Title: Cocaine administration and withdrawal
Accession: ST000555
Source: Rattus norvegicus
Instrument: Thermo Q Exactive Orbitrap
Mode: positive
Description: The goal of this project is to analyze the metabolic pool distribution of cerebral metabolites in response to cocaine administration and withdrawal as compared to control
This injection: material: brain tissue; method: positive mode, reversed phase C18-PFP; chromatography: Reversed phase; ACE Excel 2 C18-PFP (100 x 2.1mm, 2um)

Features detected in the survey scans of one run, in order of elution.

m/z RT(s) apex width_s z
974.6 227 3.8e4 3 1
504.4 227 3.8e4 2 -
95.3 227 3.5e4 4 -
931.5 227 3.4e4 4 -
786.1 227 3.4e4 3 -
606.8 227 2.8e4 3 -
981.7 227 2.7e4 6 -
955.5 227 2.7e4 4 -
975.9 227 2.7e4 4 -
392.2 227 2.7e4 5 -
882.1 227 2.6e4 4 -
584.6 227 6.3e4 3 1
859.0 227 5.7e4 4 1
194.2 227 5.3e4 6 -
991.8 227 4.8e4 2 -
781.0 227 4.5e4 3 -
446.0 228 1.0e5 2 -
436.9 228 9.5e4 2 -
584.3 228 6.2e4 4 1
428.3 228 4.7e4 2 -
852.4 228 4.5e4 5 -
275.2 228 3.8e4 3 -
313.2 228 5.2e4 2 -
872.4 228 2.9e4 4 1
710.6 228 3.8e4 2 -
331.3 228 3.6e4 7 -
924.5 228 2.6e4 3 -
606.5 229 6.2e4 4 1
314.2 229 3.2e4 3 -
208.4 229 3.2e4 5 -
490.0 229 6.5e4 2 1
526.3 229 3.6e4 2 -
272.1 229 3.2e4 4 -
999.7 230 5.1e4 3 -
97.9 230 3.5e4 52 -
909.4 230 3.2e4 3 -
265.1 230 3.0e4 3 -
902.0 230 1.0e5 2 1
897.0 230 1.0e5 4 -
315.0 230 6.0e4 3 -
193.2 230 4.9e4 4 -
969.7 230 3.8e4 4 1
933.5 230 3.1e4 3 -
228.0 230 1.3e5 2 1
165.1 230 8.2e4 4 -
896.5 230 6.0e4 4 1
211.1 230 5.6e4 4 -
890.9 230 5.5e4 4 1
792.6 230 4.5e4 3 -
230.1 230 4.5e4 4 -
469.9 230 3.9e4 2 -
959.5 230 3.5e4 2 -
943.1 230 3.2e4 2 -
965.8 230 3.1e4 5 -
923.4 230 2.9e4 5 -
964.9 230 2.8e4 2 -
744.2 231 9.4e4 2 -
970.1 231 4.9e4 3 -
450.3 231 4.7e4 2 1
964.2 231 4.3e4 4 -
791.3 231 3.1e4 4 -
744.8 231 3.0e4 4 -
929.7 231 1.2e5 2 -
714.8 231 1.1e5 4 -
779.7 231 1.0e5 3 -
952.6 231 9.7e4 2 -
317.2 231 5.9e4 3 -
845.5 231 5.3e4 2 -
899.6 231 5.1e4 3 1
846.3 231 4.7e4 3 -
351.1 231 4.6e4 2 -
386.2 231 3.8e4 5 -
206.1 232 1.2e5 2 -
715.0 232 7.7e4 4 -
189.1 232 6.9e4 3 -
333.3 232 6.6e4 3 -
548.6 232 4.1e4 3 -
898.7 232 3.9e4 3 -
824.3 232 3.6e4 2 -
945.9 232 2.7e4 3 -
829.5 232 2.7e4 3 -
950.3 233 2.9e4 4 1
374.3 233 2.7e4 3 -
480.9 233 1.0e5 2 -
491.8 233 3.4e4 2 -
927.8 233 3.4e4 2 -
352.2 233 1.1e5 2 -
627.1 233 8.8e4 2 -
628.3 233 6.6e4 3 1
879.4 233 5.9e4 4 -
325.3 233 5.7e4 2 -
928.7 233 5.3e4 2 -
412.2 233 4.6e4 3 -
621.3 233 4.5e4 3 -
650.4 233 4.5e4 3 -
656.0 233 4.2e4 3 -
657.1 233 4.1e4 4 1
635.7 233 4.0e4 2 1
472.1 233 4.0e4 2 -
403.2 233 3.5e4 2 -
473.1 233 3.5e4 2 -
482.2 233 3.4e4 3 1
387.1 233 3.3e4 2 -
157.2 233 3.3e4 16 -
481.5 233 3.0e4 4 -
413.2 233 2.8e4 3 -
324.3 234 1.2e5 2 -
879.9 234 9.7e4 3 1
334.2 234 9.6e4 3 -
620.0 234 7.3e4 2 -
401.1 234 7.3e4 3 -
402.1 234 6.6e4 2 -
849.9 234 5.7e4 3 -
410.1 234 5.2e4 3 -
652.5 234 4.0e4 2 1
392.1 234 3.2e4 3 -
390.8 234 3.1e4 6 -
405.1 234 2.8e4 3 -
376.2 234 2.7e4 4 -
850.3 234 7.4e4 4 -
404.1 234 6.3e4 3 -
134.2 234 3.8e4 4 -
411.2 234 3.7e4 3 -
651.1 234 3.4e4 3 -
316.2 234 3.1e4 5 -
985.7 234 3.1e4 4 1
960.2 234 3.1e4 3 -
335.3 235 4.2e4 5 -
745.7 235 3.0e4 3 -
424.8 235 2.9e4 5 -
407.9 235 1.1e5 2 1
190.2 235 6.5e4 3 -
208.2 235 3.7e4 9 -
347.3 235 2.9e4 3 -
504.5 236 6.0e4 2 1
455.4 236 8.3e4 2 -
514.0 236 4.0e4 2 -
672.4 236 2.7e4 8 -
919.9 236 4.1e4 3 -
454.4 236 3.5e4 4 -
927.5 236 2.7e4 2 -
922.0 236 2.7e4 3 -
284.0 237 6.4e4 2 -
224.2 237 5.2e4 2 -
920.5 237 5.2e4 3 1
924.5 237 4.0e4 3 -
965.2 237 2.8e4 2 -
893.2 237 2.7e4 6 -
164.1 237 5.9e4 15 -
755.1 237 5.3e4 3 -
912.0 237 4.9e4 4 -
923.1 237 4.9e4 3 1
274.1 237 4.7e4 3 -
961.1 237 2.8e4 4 -
293.0 238 1.0e5 2 -
294.1 238 9.7e4 2 1
147.1 238 8.8e4 8 -
969.7 238 6.8e4 2 -
469.2 238 3.9e4 4 -
972.3 238 3.2e4 5 -
897.2 238 3.2e4 7 -
973.6 238 2.9e4 2 -
904.4 238 7.1e4 3 1
526.3 238 6.3e4 2 -
883.7 238 3.6e4 2 1
276.1 238 2.8e4 4 -
913.6 238 6.8e4 2 1
516.4 238 4.8e4 3 -
318.2 238 3.5e4 3 -
930.2 238 2.7e4 2 -
317.3 239 4.2e4 3 -
289.2 239 3.2e4 7 -
203.1 239 6.7e4 3 -
305.2 239 5.1e4 2 -
830.6 240 7.7e4 2 -
219.3 240 4.0e4 3 -
947.6 240 3.9e4 3 -
225.1 240 3.0e4 5 -
901.7 240 5.5e4 5 -
546.8 241 7.0e4 3 -
538.2 241 4.8e4 3 -
548.4 241 4.2e4 2 -
483.7 241 4.0e4 2 -
258.1 241 3.3e4 3 -
111.2 241 3.0e4 5 -
978.1 241 2.8e4 2 -
95.7 241 9.7e4 4 -
242.0 241 6.9e4 2 1
811.9 241 3.9e4 4 -
823.2 241 3.3e4 3 -
953.5 241 3.0e4 7 -
936.0 241 2.9e4 2 -
738.5 241 2.7e4 2 -
498.4 241 2.7e4 5 -
860.8 241 3.6e4 3 -
964.9 241 2.9e4 6 -
638.7 241 2.7e4 4 -
820.5 242 8.5e4 4 -
966.3 242 3.6e4 5 -
298.2 242 3.4e4 2 -
